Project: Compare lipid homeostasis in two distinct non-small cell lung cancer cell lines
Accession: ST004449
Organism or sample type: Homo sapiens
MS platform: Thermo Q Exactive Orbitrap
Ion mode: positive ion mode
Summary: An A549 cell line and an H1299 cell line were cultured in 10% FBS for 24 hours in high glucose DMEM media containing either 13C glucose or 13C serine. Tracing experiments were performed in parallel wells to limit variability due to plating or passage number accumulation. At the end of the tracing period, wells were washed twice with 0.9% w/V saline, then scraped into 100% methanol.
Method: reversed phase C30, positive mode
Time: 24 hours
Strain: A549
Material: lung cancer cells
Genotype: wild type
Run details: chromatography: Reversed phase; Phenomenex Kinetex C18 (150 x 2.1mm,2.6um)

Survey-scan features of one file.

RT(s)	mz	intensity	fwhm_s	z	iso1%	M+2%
1679	659.6278	3.8e5	12	-	-	-
1679	1014.0216	3.3e5	8	-	-	-
1679	1018.0341	2.4e5	6	-	-	-
1680	1001.9794	5.5e5	8	1	85	80
1680	997.9656	5.3e5	8	1	72	106
1680	859.6828	3.9e5	7	-	-	-
1680	990.9423	3.9e5	9	1	99	87
1680	498.3998	2.8e5	20	-	-	-
1680	490.3845	2.4e5	29	-	-	-
1680	1018.9678	1.9e5	9	-	-	-
1681	996.9126	2.6e5	20	-	-	-
1681	312.2531	2.2e5	61	-	-	-
1681	1016.0288	2.0e5	10	-	-	-
1682	815.7352	2.3e5	25	-	-	-
1682	773.6916	2.1e5	16	-	-	-
1683	723.7087	4.0e5	3	-	-	-
1683	797.7233	2.7e5	38	-	-	-
1683	643.5788	2.4e5	5	-	-	-
1683	770.7156	2.0e5	30	-	-	-
1684	606.4683	2.6e5	46	-	-	-
1684	492.4044	2.2e5	54	-	-	-
1685	715.6338	3.2e5	45	-	-	-
1685	976.9669	2.0e5	8	-	-	-
1685	479.3922	1.9e5	13	-	-	-
1685	613.5666	1.9e5	14	-	-	-
1686	1000.8736	2.8e5	89	-	-	-
1686	985.9961	2.6e5	8	-	-	-
1686	978.9738	1.9e5	4	-	-	-
1687	387.2163	5.3e5	206	-	-	-
1687	417.3765	3.3e5	58	-	-	-
1687	980.9803	2.8e5	5	-	-	-
1687	971.9511	2.6e5	8	-	-	-
1687	992.0179	2.4e5	5	-	-	-
1687	988.0033	2.3e5	7	-	-	-
1687	367.2687	2.1e5	23	-	-	-
1687	315.2527	2.1e5	28	-	-	-
1688	647.6440	7.1e5	54	-	-	-
1688	981.9855	3.3e5	8	1	66	-
1688	979.9775	2.8e5	8	-	-	-
1689	987.0012	2.0e5	4	-	-	-
1689	577.9494	1.9e5	10	-	-	-
1689	548.9280	2.0e5	15	-	-	-
1690	795.7084	3.5e5	21	-	-	-
1690	240.2513	3.1e5	37	-	-	-
1690	784.7294	2.3e5	15	-	-	-
1690	757.6976	2.2e5	15	-	-	-
1690	283.2823	2.0e5	64	-	-	-
1691	404.3521	2.4e5	38	-	-	-
1691	694.4959	2.3e5	16	-	-	-
1691	996.9150	2.2e5	8	-	-	-
1692	372.0573	3.8e5	37	-	-	-
1692	473.1585	2.0e5	6	-	-	-
1692	679.5754	2.0e5	8	-	-	-
1694	719.6224	7.7e5	183	-	-	-
1694	891.8931	4.2e5	9	-	-	-
1694	1044.9552	2.3e5	10	-	-	-
1694	433.3429	2.2e5	53	-	-	-
1694	801.7258	2.1e5	5	-	-	-
1694	466.3794	2.0e5	16	-	-	-
1695	776.6847	2.5e5	14	-	-	-
1695	851.6210	2.3e5	10	-	-	-
1696	1014.9479	2.5e5	14	-	-	-
1697	890.8904	5.3e5	9	-	-	-
1697	789.6124	2.6e5	47	-	-	-
1697	847.6545	2.1e5	20	-	-	-
1697	772.6929	2.0e5	31	-	-	-
1698	441.2972	2.8e5	7	-	-	-
1700	697.5893	2.6e5	9	-	-	-
1700	554.3478	2.5e5	57	-	-	-
1700	905.6989	2.0e5	9	-	-	-
1700	539.3119	2.4e5	21	-	-	-
1700	1008.9647	2.3e5	11	-	-	-
1700	673.5295	2.1e5	32	-	-	-
1700	962.7352	1.9e5	12	-	-	-
1701	712.6421	2.6e5	32	-	-	-
1701	621.6015	2.2e5	5	-	-	-
1701	635.4893	2.1e5	19	-	-	-
1701	773.7310	1.9e5	14	-	-	-
1702	643.5778	2.2e5	23	-	-	-
1703	716.6373	2.6e5	21	-	-	-
1703	555.2513	2.5e5	73	-	-	-
1703	791.7345	2.1e5	24	-	-	-
1704	897.6548	2.9e5	24	-	-	-
1704	715.6340	2.8e5	28	-	-	-
1704	606.9703	2.6e5	10	-	-	-
1704	815.7359	2.5e5	26	-	-	-
1704	723.7085	2.1e5	15	-	-	-
1705	609.5934	2.0e5	18	-	-	-
1705	786.7086	2.0e5	25	-	-	-
1706	293.1744	3.5e5	68	-	-	-
1706	327.0779	2.6e5	7	-	-	-
1706	777.7200	2.3e5	61	-	-	-
1706	1268.1381	5.3e5	99	-	-	-
1706	695.6940	2.4e5	40	-	-	-
1707	254.0810	2.4e5	58	-	-	-
1707	817.7212	2.1e5	8	-	-	-
1708	415.3317	2.4e5	13	-	-	-
1709	388.2197	2.2e5	14	-	-	-
1709	478.4024	2.0e5	14	-	-	-
1711	1014.9489	2.3e5	9	-	-	-
1713	338.1747	1.9e5	28	-	-	-
1714	797.7229	2.8e5	41	-	-	-
1714	609.5930	2.3e5	25	-	-	-
1714	281.2471	1.9e5	26	-	-	-
1715	697.5878	2.0e5	7	-	-	-
1716	797.6874	3.0e5	82	-	-	-
1716	690.6416	2.2e5	20	-	-	-
1716	922.7029	1.9e5	6	-	-	-
1716	812.7067	1.9e5	24	-	-	-
1717	755.7423	2.6e5	36	-	-	-
1717	786.7444	2.2e5	30	-	-	-
1717	732.5463	2.2e5	37	-	-	-
1718	239.1486	2.2e5	10	-	-	-
1719	498.2851	2.1e5	16	-	-	-
1720	859.6849	2.6e5	25	-	-	-
1721	492.3319	2.9e5	12	-	-	-
1721	223.0635	2.3e5	20	-	-	-
1721	802.7034	2.1e5	9	-	-	-
1722	951.8846	4.2e5	19	-	-	-
1722	962.7353	2.5e5	14	-	-	-
1722	763.7037	2.2e5	124	-	-	-
1723	1026.9541	3.1e5	46	-	-	-
1723	635.4886	2.7e5	42	-	-	-
1723	801.7264	2.3e5	29	-	-	-
1723	815.7791	2.0e5	41	-	-	-
1723	715.6339	3.8e5	17	-	-	-
1723	1025.9976	2.6e5	8	1	73	-
1723	772.6925	2.4e5	37	-	-	-
1723	743.7207	2.4e5	10	-	-	-
1723	1038.0385	2.1e5	4	-	-	-
1723	695.6939	1.9e5	21	-	-	-
1725	297.2422	2.5e5	25	-	-	-
1725	1018.9724	2.0e5	4	1	102	-
1726	626.5909	4.8e5	36	-	-	-
1726	1034.0240	2.5e5	6	-	-	-
1726	697.5884	2.3e5	26	-	-	-
1726	998.9228	2.1e5	14	-	-	-
1726	635.9903	2.0e5	20	-	-	-
1726	439.2113	1.9e5	14	-	-	-
1727	970.8902	5.4e5	31	-	-	-
1727	577.4472	3.8e5	31	2	43	-
1727	996.9138	3.0e5	42	-	-	-
1727	400.2539	2.9e5	17	-	-	-
1727	1023.9898	2.9e5	8	-	-	-
1727	344.2275	2.1e5	12	-	-	-
1728	651.6667	2.9e5	52	-	-	-
1728	1252.1411	2.2e5	14	-	-	-
1728	817.7214	2.1e5	14	-	-	-
1728	851.6220	1.9e5	8	-	-	-
1728	1312.1918	2.4e5	47	-	-	-
1728	389.3813	1.9e5	15	-	-	-
1730	680.4810	3.4e5	47	-	-	-
1730	646.6332	3.3e5	42	-	-	-
1730	710.5168	2.4e5	55	-	-	-
1731	402.3365	4.0e5	155	-	-	-
1731	408.3105	2.2e5	17	-	-	-
1731	789.7261	2.1e5	3	-	-	-
1731	1020.7762	2.0e5	16	-	-	-
1733	730.5706	4.8e5	13	-	-	-
1733	490.3846	2.5e5	14	-	-	-
1733	786.7087	2.5e5	14	-	-	-
1733	672.4897	2.2e5	9	-	-	-
1733	444.2801	2.1e5	110	-	-	-
1733	690.6408	2.0e5	18	-	-	-
1734	565.5372	2.8e5	38	-	-	-
1734	773.6906	2.0e5	16	-	-	-
1734	259.1901	2.3e5	16	-	-	-
1735	440.3580	1.9e5	23	-	-	-
1737	813.7167	2.8e5	94	-	-	-
1738	433.2776	2.1e5	7	-	-	-
1738	1041.9271	1.9e5	9	-	-	-
1738	443.1827	1.9e5	42	-	-	-
1739	456.2379	5.2e5	72	-	-	-
1740	1026.9556	2.4e5	23	-	-	-
1740	716.6384	2.1e5	7	-	-	-
1740	651.6669	2.5e5	24	-	-	-
1740	554.3480	2.4e5	87	-	-	-
1741	1044.9549	2.7e5	31	-	-	-
1741	466.3794	2.3e5	16	-	-	-
1741	404.2443	2.1e5	31	-	-	-
1741	677.6922	1.9e5	16	-	-	-
1742	847.6548	2.4e5	35	-	-	-
1742	801.7264	2.1e5	15	-	-	-
1743	1057.9665	3.0e5	8	-	-	-
1743	1014.9490	2.4e5	6	-	-	-
1744	718.6699	7.4e5	302	-	-	-
1744	640.5855	7.0e5	213	-	-	-
1744	233.1105	2.1e5	14	-	-	-
1744	483.2715	1.9e5	77	-	-	-
1745	699.6402	8.8e5	220	-	-	-
1745	695.6438	4.9e5	20	-	-	-
1745	660.6030	4.7e5	63	-	-	-
1745	461.1935	2.5e5	18	-	-	-
1746	941.8550	3.4e5	33	-	-	-
1746	773.6913	3.4e5	18	-	-	-
1746	919.8817	2.4e5	9	-	-	-
1747	800.7238	4.6e5	13	-	-	-
1747	820.7130	2.0e5	10	-	-	-
1747	791.7353	1.9e5	18	-	-	-
1748	815.7788	2.4e5	19	-	-	-
